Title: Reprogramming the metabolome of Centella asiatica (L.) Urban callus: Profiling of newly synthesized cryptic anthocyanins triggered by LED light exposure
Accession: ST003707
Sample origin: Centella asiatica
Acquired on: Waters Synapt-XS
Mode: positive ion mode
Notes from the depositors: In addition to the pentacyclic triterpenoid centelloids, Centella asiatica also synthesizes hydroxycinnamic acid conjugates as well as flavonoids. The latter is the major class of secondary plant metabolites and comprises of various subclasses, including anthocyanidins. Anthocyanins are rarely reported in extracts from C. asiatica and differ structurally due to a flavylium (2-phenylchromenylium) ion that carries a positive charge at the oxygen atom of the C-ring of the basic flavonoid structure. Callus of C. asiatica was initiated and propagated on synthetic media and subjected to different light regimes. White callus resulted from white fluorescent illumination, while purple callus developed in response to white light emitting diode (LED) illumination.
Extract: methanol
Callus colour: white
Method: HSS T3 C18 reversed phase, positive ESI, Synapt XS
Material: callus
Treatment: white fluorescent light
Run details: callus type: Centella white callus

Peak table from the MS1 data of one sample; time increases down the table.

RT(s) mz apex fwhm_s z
885 514.379 2.2e2 3 1
885 280.124 2.9e2 9 -
885 230.161 2.8e2 5 -
885 224.151 2.4e2 7 -
885 448.363 2.2e2 3 -
886 174.145 3.8e2 35 -
886 709.535 3.2e2 2 -
886 205.158 2.8e2 2 -
886 171.169 2.9e2 1 -
886 576.565 2.7e2 7 1
887 342.134 3.7e2 6 -
887 337.265 2.4e2 6 -
888 248.193 6.4e2 45 -
888 187.144 4.4e2 20 -
889 229.163 4.0e2 23 -
889 301.104 2.2e2 2 -
889 230.165 3.4e2 4 -
889 576.559 2.6e2 6 -
889 319.254 3.2e2 9 -
890 224.155 2.7e2 5 -
890 199.204 2.3e2 2 -
891 301.101 2.6e2 5 -
891 576.544 2.3e2 1 -
891 281.281 2.3e2 2 -
892 281.272 2.9e2 4 -
892 207.147 2.8e2 10 -
892 575.558 6.4e2 24 -
892 355.318 4.0e2 3 -
892 540.369 3.3e2 2 -
892 171.164 3.7e2 2 -
893 199.198 2.9e2 5 -
893 709.548 3.9e2 11 1
893 576.568 2.8e2 4 -
894 229.162 4.7e2 4 -
894 283.289 3.2e2 4 -
894 225.157 2.7e2 15 -
894 224.149 2.5e2 1 -
895 497.388 3.4e2 3 -
895 170.113 3.2e2 12 -
895 187.143 3.5e2 4 -
895 301.099 2.4e2 6 -
897 522.404 2.5e2 2 -
897 229.163 4.5e2 8 -
897 230.166 2.6e2 4 -
897 496.388 2.4e2 2 -
897 295.254 2.7e2 2 -
898 281.272 2.9e2 5 -
898 575.558 6.6e2 6 -
898 158.108 2.4e2 3 -
898 360.285 2.4e2 3 -
898 277.205 6.2e2 2 -
898 709.539 3.6e2 5 -
898 225.155 3.0e2 8 -
898 262.167 2.6e2 2 -
899 269.236 2.2e2 2 -
899 301.103 2.9e2 2 -
899 522.411 2.4e2 2 1
899 170.112 2.2e2 1 -
899 354.322 6.1e2 2 -
899 575.574 4.8e2 1 -
900 171.166 4.8e2 28 -
900 575.551 6.1e2 1 -
900 355.320 2.9e2 10 -
900 342.133 3.7e2 10 -
900 709.558 3.0e2 2 -
900 166.114 5.0e2 28 -
900 539.372 3.9e2 2 1
900 217.127 2.6e2 12 -
901 313.265 6.2e2 3 -
901 158.113 2.8e2 2 -
901 319.254 2.6e2 5 -
901 248.194 6.8e2 1 -
902 283.287 2.8e2 6 -
902 313.259 2.9e2 1 -
903 229.167 3.1e2 2 -
903 301.098 2.7e2 4 -
904 382.329 4.6e2 3 1
904 576.551 2.7e2 3 -
904 360.344 2.4e2 2 -
904 231.148 2.4e2 2 -
905 230.163 3.6e2 23 -
905 248.195 6.8e2 4 -
905 575.560 6.0e2 4 -
905 229.161 3.7e2 1 -
905 242.305 3.2e2 3 -
905 225.159 2.8e2 2 -
905 360.287 2.2e2 2 -
905 301.105 3.1e2 3 -
905 576.574 2.7e2 3 -
906 319.249 2.5e2 3 -
906 207.142 2.3e2 7 -
906 280.121 3.3e2 1 -
906 396.288 3.1e2 2 -
907 404.375 4.6e2 1 1
907 448.404 3.6e2 3 -
907 355.246 4.0e2 2 -
907 514.421 4.9e2 2 -
907 492.440 3.2e2 2 1
908 207.144 2.7e2 3 -
908 576.556 3.9e2 3 -
908 634.443 2.3e2 1 -
908 170.111 2.6e2 2 -
909 677.966 3.0e2 3 2
909 675.481 2.5e2 2 -
909 653.971 2.4e2 3 -
909 636.431 2.7e2 1 -
909 576.568 2.7e2 2 1
909 655.942 4.6e2 2 2
909 166.111 4.2e2 2 -
909 609.451 3.6e2 1 -
909 199.199 3.0e2 5 -
909 523.862 2.2e2 1 -
910 614.402 3.7e2 3 -
910 653.463 3.3e2 2 -
910 360.278 2.6e2 7 -
910 658.430 2.3e2 2 2
910 319.261 2.2e2 3 1
910 634.436 5.4e2 2 2
910 609.435 5.2e2 3 2
910 631.458 4.6e2 2 2
910 634.422 4.4e2 3 -
910 609.936 4.1e2 3 2
910 636.419 3.2e2 3 1
910 367.261 4.2e2 3 1
910 614.387 3.4e2 3 2
910 636.900 2.5e2 2 -
910 592.387 4.6e2 3 2
911 588.421 2.5e2 2 -
911 587.422 7.2e2 3 2
911 565.405 6.8e2 3 2
911 207.141 2.5e2 1 -
911 570.367 5.9e2 3 2
911 217.128 2.7e2 8 -
911 543.390 7.4e2 2 2
911 565.414 6.0e2 3 2
911 320.294 2.2e2 2 -
911 548.353 6.8e2 3 2
911 592.880 2.9e2 1 -
911 280.289 2.3e2 3 -
912 524.854 2.6e2 3 -
912 526.333 6.8e2 3 1
912 521.377 5.5e2 2 2
912 501.840 7.2e2 3 2
912 709.561 3.4e2 1 -
912 980.694 2.9e2 2 1
913 980.714 2.8e2 2 1
913 504.317 5.6e2 2 2
913 242.307 3.8e2 9 -
913 225.153 2.4e2 3 -
913 499.365 2.3e2 3 -
913 199.203 2.2e2 2 -
913 853.553 2.9e2 2 -
913 936.664 2.7e2 3 1
913 229.163 6.1e2 15 -
913 709.530 3.6e2 3 -
913 892.630 3.6e2 2 1
913 760.544 2.5e2 2 -
913 575.558 7.2e2 5 -
913 342.134 4.4e2 12 -
913 848.597 3.7e2 3 -
913 897.577 3.2e2 3 1
913 892.651 2.6e2 3 -
913 892.618 2.4e2 3 1
914 804.577 4.1e2 2 -
914 853.539 2.5e2 3 1
914 853.563 2.5e2 2 -
914 804.562 4.0e2 2 -
914 809.540 3.2e2 2 1
914 809.529 3.5e2 3 1
914 760.535 3.5e2 3 1
915 809.508 3.0e2 4 -
915 765.497 3.7e2 3 1
915 342.139 3.3e2 3 -
915 760.571 2.6e2 2 -
915 721.468 4.3e2 2 1
915 721.448 2.8e2 2 -
915 190.070 2.5e2 2 -
915 716.509 4.2e2 3 1
916 633.406 2.8e2 3 -
916 589.369 2.6e2 3 -
916 672.464 2.5e2 3 -
916 545.335 2.9e2 2 -
916 628.445 2.2e2 3 -
916 716.498 2.2e2 2 -
916 576.561 3.5e2 16 -
916 672.483 2.8e2 4 -
917 242.305 3.6e2 5 -
917 301.099 3.0e2 12 -
917 709.544 4.8e2 24 -
917 171.166 4.6e2 19 -
918 199.199 2.8e2 9 -
918 731.536 2.2e2 4 -
918 297.272 2.9e2 10 -
918 158.111 2.8e2 11 -
918 319.252 2.7e2 7 -
918 360.276 2.7e2 9 -
919 201.215 2.7e2 3 -
919 342.139 3.9e2 3 -
919 301.097 2.9e2 2 -
920 283.289 3.1e2 10 -
